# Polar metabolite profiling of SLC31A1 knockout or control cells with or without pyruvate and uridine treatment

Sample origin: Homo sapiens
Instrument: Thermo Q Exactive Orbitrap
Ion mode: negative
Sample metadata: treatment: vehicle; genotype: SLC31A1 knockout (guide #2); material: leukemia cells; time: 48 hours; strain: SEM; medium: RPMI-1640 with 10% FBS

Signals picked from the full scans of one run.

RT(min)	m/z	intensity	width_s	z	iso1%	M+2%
9.60	175.019	7.9e5	4	-	-	-
9.60	373.039	6.0e5	3	-	-	-
9.60	138.986	3.2e5	4	-	-	-
9.60	152.012	2.5e5	12	-	-	-
9.60	242.080	2.2e5	10	-	-	-
9.60	153.990	2.1e5	22	-	-	-
9.60	197.979	2.1e5	7	-	-	-
9.60	198.986	1.9e5	30	-	-	-
9.60	389.034	1.9e5	4	-	-	-
9.60	570.998	1.8e5	5	-	-	-
9.60	151.051	1.7e5	28	-	-	-
9.60	276.988	1.4e5	6	-	-	-
9.60	275.014	1.3e5	4	-	-	-
9.60	213.002	1.3e5	19	-	-	-
9.60	274.000	9.6e4	4	-	-	-
9.60	362.994	8.7e4	4	-	-	-
9.60	375.089	8.3e4	12	-	-	-
9.63	319.031	1.4e6	12	1	12	-
9.63	335.043	1.3e6	3	1	10	-
9.63	431.077	1.0e6	21	-	-	-
9.63	475.067	9.6e5	16	-	-	-
9.63	305.065	9.6e5	11	-	-	-
9.63	71.014	6.5e5	9	-	-	-
9.63	386.066	5.6e5	18	-	-	-
9.63	78.959	5.6e5	4	-	-	-
9.63	249.062	5.1e5	23	-	-	-
9.63	98.025	3.3e5	78	-	-	-
9.63	334.047	3.1e5	4	-	-	-
9.63	433.080	3.0e5	12	-	-	-
9.63	331.049	2.6e5	9	-	-	-
9.63	199.025	2.2e5	18	-	-	-
9.63	247.094	1.9e5	15	-	-	-
9.63	189.041	1.5e5	28	-	-	-
9.63	193.062	1.4e5	10	-	-	-
9.63	349.059	1.4e5	4	-	-	-
9.63	405.085	1.3e5	12	-	-	-
9.63	300.050	1.3e5	12	-	-	-
9.63	394.052	1.3e5	6	-	-	-
9.63	208.986	1.2e5	12	-	-	-
9.63	525.037	1.1e5	12	-	-	-
9.63	297.083	1.1e5	7	-	-	-
9.63	154.048	1.0e5	19	-	-	-
9.63	467.084	9.2e4	12	-	-	-
9.63	228.064	9.1e4	10	-	-	-
9.65	433.082	1.8e5	18	-	-	-
9.65	267.072	6.7e5	15	1	10	-
9.65	291.084	6.2e5	13	1	12	-
9.65	353.073	2.6e5	12	1	35	-
9.65	286.919	1.5e5	5	-	-	-
9.65	318.047	1.5e5	22	-	-	-
9.65	161.036	1.3e5	21	-	-	-
9.65	177.004	1.1e5	10	-	-	-
9.65	457.056	1.1e5	22	-	-	-
9.65	439.111	9.7e4	21	-	-	-
9.65	196.062	8.8e4	12	-	-	-
9.65	614.147	8.8e4	10	-	-	-
9.67	432.081	2.3e5	20	-	-	-
9.67	365.085	1.3e5	10	-	-	-
9.68	395.084	2.7e5	15	-	-	-
9.68	566.115	2.6e5	19	1	30	-
9.68	476.070	2.3e5	17	-	-	-
9.68	212.003	2.3e5	24	-	-	-
9.68	337.077	2.0e5	16	-	-	-
9.68	413.066	1.6e5	15	1	32	-
9.68	546.099	1.6e5	9	1	20	-
9.68	300.036	1.5e5	17	-	-	-
9.68	289.057	1.4e5	36	-	-	-
9.68	469.085	1.2e5	15	-	-	-
9.68	113.036	9.3e4	10	-	-	-
9.68	286.051	8.2e4	10	-	-	-
9.70	193.036	1.1e6	16	-	-	-
9.70	219.051	6.2e5	16	-	-	-
9.70	221.030	2.7e5	17	-	-	-
9.70	343.020	2.6e5	6	-	-	-
9.70	675.074	1.9e5	9	1	29	13
9.70	487.095	1.9e5	16	1	25	-
9.70	160.041	1.1e5	12	-	-	-
9.70	246.062	1.1e5	16	-	-	-
9.70	150.002	1.0e5	16	-	-	-
9.70	250.065	8.2e4	3	-	-	-
9.72	336.105	9.7e4	36	-	-	-
9.73	71.014	8.0e5	4	-	-	-
9.73	189.052	3.0e5	39	-	-	-
9.73	364.038	1.5e5	12	1	38	-
9.73	197.979	1.4e5	6	-	-	-
9.73	259.984	1.3e5	3	-	-	-
9.73	179.056	9.1e4	9	-	-	-
9.73	121.041	8.6e4	7	-	-	-
9.75	119.035	7.7e5	52	-	-	-
9.75	229.012	1.9e5	16	-	-	-
9.75	145.051	1.1e5	9	-	-	-
9.75	114.056	9.4e4	7	-	-	-
9.77	602.135	1.1e5	16	-	-	-
9.77	350.036	8.8e4	13	-	-	-
9.77	275.041	1.5e6	25	1	11	-
9.77	359.063	3.7e5	21	1	17	-
9.77	584.125	2.2e5	15	1	32	-
9.77	423.040	2.0e5	15	-	-	-
9.77	116.035	1.7e5	36	-	-	-
9.77	172.025	1.3e5	21	-	-	-
